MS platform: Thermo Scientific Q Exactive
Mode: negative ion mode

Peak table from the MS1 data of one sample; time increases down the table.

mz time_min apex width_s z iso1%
201.113 2.78 2.6e5 3 - -
633.510 2.78 2.4e5 6 - -
250.027 2.78 2.2e5 4 - -
248.148 2.78 1.8e5 5 - -
335.222 2.78 1.7e5 6 - -
257.239 2.78 7.4e5 7 - -
82.954 2.78 4.6e5 10 - -
122.975 2.78 3.4e5 2 - -
190.014 2.78 2.5e5 8 - -
111.013 2.78 2.4e5 9 - -
249.021 2.78 1.2e5 5 - -
198.113 2.78 1.2e5 5 - -
407.257 2.79 4.1e5 3 - -
660.549 2.79 3.1e5 5 - -
351.146 2.79 2.3e5 2 - -
298.046 2.79 2.3e5 3 - -
391.545 2.79 2.0e5 6 - -
188.075 2.79 1.8e5 5 - -
297.047 2.79 9.8e5 5 - -
389.526 2.79 8.5e5 2 - -
227.201 2.79 7.8e5 7 1 21
451.205 2.79 4.1e5 4 - -
453.203 2.79 3.7e5 4 - -
611.524 2.79 2.3e5 4 - -
479.338 2.79 1.9e5 4 - -
550.245 2.79 1.9e5 2 - -
97.450 2.79 1.7e5 6 - -
110.939 2.79 1.3e5 7 - -
363.264 2.80 4.1e5 6 - -
611.958 2.80 3.5e5 4 - -
199.134 2.80 2.5e5 5 - -
450.177 2.80 2.1e5 4 - -
371.281 2.80 4.6e5 5 - -
417.603 2.81 7.1e5 4 - -
329.190 2.81 6.4e5 4 - -
495.120 2.81 4.7e5 4 1 40
771.505 2.81 4.0e5 4 1 56
85.029 2.81 3.8e5 7 - -
393.300 2.81 3.4e5 6 - -
468.159 2.81 3.1e5 12 - -
302.220 2.81 2.4e5 7 - -
400.306 2.81 1.7e5 4 - -
230.996 2.81 1.7e5 4 - -
235.170 2.81 1.6e5 8 - -
247.899 2.81 1.3e5 4 - -
449.174 2.81 8.8e5 4 - -
417.588 2.81 8.0e5 4 - -
265.075 2.81 6.7e5 34 - -
93.034 2.81 4.7e5 4 - -
264.625 2.81 3.7e5 2 - -
613.956 2.81 3.5e5 3 - -
429.195 2.81 3.0e5 7 - -
255.360 2.81 2.8e5 3 - -
803.494 2.81 2.2e5 5 1 37
827.400 2.81 1.8e5 3 - -
641.572 2.81 1.8e5 2 - -
299.044 2.81 1.5e5 4 - -
391.046 2.81 1.4e5 2 - -
403.190 2.81 1.2e5 2 - -
267.090 2.82 5.7e5 22 - -
447.062 2.82 3.3e5 5 1 25
195.139 2.82 3.0e5 6 - -
260.034 2.82 2.7e5 5 - -
473.548 2.82 2.5e5 6 - -
349.203 2.82 1.8e5 2 - -
379.015 2.82 1.5e5 3 - -
329.175 2.82 1.3e5 3 - -
743.473 2.82 6.0e5 4 1 43
461.347 2.82 5.3e5 4 1 28
175.024 2.82 4.8e5 6 - -
493.122 2.82 4.6e5 4 1 37
451.305 2.82 3.9e5 7 1 35
451.169 2.82 3.1e5 4 - -
145.050 2.82 2.9e5 5 - -
486.231 2.82 2.0e5 5 - -
568.172 2.82 1.4e5 2 - -
78.941 2.82 1.4e5 5 - -
467.155 2.83 1.0e6 12 - -
478.226 2.83 4.3e5 5 1 30
227.129 2.83 2.8e5 8 - -
455.220 2.83 2.7e5 4 - -
283.155 2.83 2.0e5 11 - -
455.316 2.83 1.9e5 2 - -
547.081 2.83 1.8e5 2 - -
215.165 2.83 1.6e5 5 - -
347.244 2.83 1.5e5 2 - -
315.058 2.83 1.4e5 1 - -
428.338 2.83 1.3e5 5 - -
519.202 2.84 2.6e5 3 - -
459.369 2.84 2.5e5 5 - -
233.154 2.84 2.1e5 4 - -
472.891 2.84 2.0e5 6 - -
434.320 2.84 6.6e5 5 1 21
448.217 2.84 3.8e5 5 - -
459.201 2.84 3.6e5 5 - -
533.218 2.84 3.6e5 5 - -
457.185 2.84 2.9e5 5 - -
113.024 2.84 2.2e5 5 - -
453.221 2.84 2.2e5 4 - -
577.374 2.84 2.0e5 11 - -
335.151 2.84 1.8e5 6 - -
375.042 2.84 1.5e5 3 - -
265.127 2.84 1.4e5 5 - -
341.197 2.84 1.3e5 5 - -
268.930 2.85 1.1e6 4 - -
403.269 2.85 4.3e5 6 1 35
333.228 2.85 4.3e5 5 - -
464.247 2.85 3.4e5 8 - -
417.058 2.85 2.8e5 4 - -
373.296 2.85 2.6e5 4 - -
492.278 2.85 2.4e5 5 - -
116.050 2.85 2.1e5 4 - -
359.207 2.85 2.0e5 2 - -
327.181 2.85 1.9e5 10 - -
221.082 2.85 1.4e5 7 - -
228.205 2.85 1.3e5 2 - -
300.987 2.85 6.2e5 4 - -
174.059 2.85 3.3e5 6 - -
299.259 2.85 1.9e5 7 - -
331.264 2.85 1.7e5 3 - -
542.315 2.85 1.5e5 3 - -
163.040 2.85 1.2e5 9 - -
263.129 2.85 1.2e5 4 - -
313.119 2.86 5.3e5 6 - -
239.129 2.86 2.5e5 4 - -
131.071 2.86 1.7e5 6 - -
534.220 2.86 1.6e5 4 - -
365.196 2.86 1.3e5 10 - -
95.980 2.86 1.2e5 28 - -
490.263 2.86 5.6e5 8 - -
436.140 2.86 5.0e5 5 1 27
926.472 2.86 2.8e5 3 1 60
465.103 2.86 2.7e5 3 - -
157.087 2.86 1.9e5 24 - -
118.030 2.86 1.3e5 10 - -
460.216 2.87 4.9e5 7 1 35
136.040 2.87 2.6e5 7 - -
467.103 2.87 2.1e5 4 - -
505.187 2.87 1.9e5 5 - -
281.139 2.87 1.6e5 8 - -
702.280 2.87 1.5e5 3 - -
153.092 2.87 1.5e5 6 - -
152.035 2.87 1.3e5 8 - -
277.155 2.87 1.3e5 3 - -
313.238 2.87 5.4e5 6 1 23
162.056 2.87 3.2e5 5 - -
185.118 2.87 2.3e5 6 - -
178.844 2.87 2.0e5 3 - -
187.097 2.87 1.9e5 5 - -
157.050 2.87 1.8e5 11 - -
112.985 2.87 1.7e5 7 - -
385.178 2.87 1.4e5 3 - -
420.147 2.87 1.2e5 3 - -
373.045 2.88 7.3e5 7 1 28
461.750 2.88 6.9e5 5 - -
100.004 2.88 6.0e5 7 - -
135.971 2.88 3.9e5 19 - -
173.118 2.88 1.7e5 5 - -
340.184 2.88 1.3e5 5 - -
84.009 2.88 1.2e5 6 - -
514.654 2.88 5.5e5 2 - -
186.103 2.88 5.2e5 12 - -
923.504 2.88 4.2e5 5 1 62
462.232 2.88 3.4e5 9 1 32
76.970 2.88 3.1e5 27 - -
681.377 2.88 2.3e5 5 - -
180.842 2.88 2.3e5 4 - -
445.317 2.88 1.9e5 6 - -
518.284 2.88 1.8e5 5 - -
682.380 2.88 1.8e5 3 - -
491.266 2.88 1.6e5 8 - -
512.635 2.88 1.4e5 3 - -
213.113 2.88 1.4e5 8 - -
270.618 2.89 5.5e5 5 - -
574.269 2.89 3.6e5 4 1 38
704.296 2.89 3.6e5 4 1 40
209.118 2.89 1.6e5 7 - -
193.123 2.89 1.3e5 4 - -
221.104 2.89 1.3e5 8 - -
171.102 2.89 9.4e5 7 1 11
149.009 2.89 5.1e5 4 - -
166.040 2.89 3.9e5 4 - -
351.218 2.89 3.8e5 14 - -
184.025 2.89 3.6e5 10 - -
151.040 2.89 3.5e5 9 - -
514.646 2.89 3.2e5 3 - -
333.207 2.89 3.1e5 5 1 23
215.015 2.89 2.5e5 13 - -
96.045 2.89 2.1e5 9 - -
297.170 2.89 1.9e5 12 - -
343.072 2.89 1.8e5 5 - -
514.914 2.89 1.8e5 5 - -
511.899 2.89 1.5e5 4 - -
130.066 2.89 1.2e5 6 - -
140.035 2.90 5.5e5 12 - -
405.286 2.90 3.6e5 4 1 27
113.061 2.90 1.6e5 8 - -
255.009 2.90 1.6e5 4 - -
462.195 2.90 1.3e5 7 - -
127.076 2.90 1.3e5 8 - -
